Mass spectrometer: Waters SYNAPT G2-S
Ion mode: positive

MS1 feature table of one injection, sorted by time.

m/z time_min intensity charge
846.7496 15.81 1.9e3 1
221.0841 15.81 1.7e3 -
796.7343 15.89 5.6e3 1
843.6755 15.89 4.8e3 1
266.9987 15.89 2.8e3 -
827.7076 15.89 1.8e3 1
801.6891 15.89 1.8e3 1
822.7493 15.95 5.7e3 1
810.7485 15.95 5.5e3 1
831.6786 15.95 5.2e3 1
817.6618 15.95 4.7e3 1
843.6806 15.95 4.5e3 1
836.7614 15.95 3.4e3 -
837.7644 15.95 3.0e3 1
209.1652 15.95 1.6e3 -
815.7039 15.95 1.4e3 1
845.6940 16.03 5.4e3 1
326.9652 16.03 3.5e3 1
551.5002 16.03 1.8e3 -
843.6957 16.03 1.6e3 -
824.7648 16.09 6.0e3 1
838.7797 16.09 4.2e3 1
357.0117 16.09 2.1e3 -
343.9916 16.09 2.0e3 1
829.7251 16.09 1.6e3 1
355.0689 16.23 1.0e4 -
207.0322 16.37 2.6e3 -
550.6263 16.64 6.0e3 1
613.1801 16.70 4.7e3 -
762.2152 16.76 8.5e3 -
297.0456 16.90 2.1e3 1
371.0637 16.90 1.9e3 -
310.2007 17.04 2.2e3 -
686.1987 17.12 2.9e4 -
610.1816 17.12 2.6e4 1
536.1630 17.12 6.8e3 1
503.1055 17.12 1.8e3 -
758.2182 17.18 5.7e4 1
689.1882 17.18 1.6e3 -
763.2148 17.46 3.0e3 1
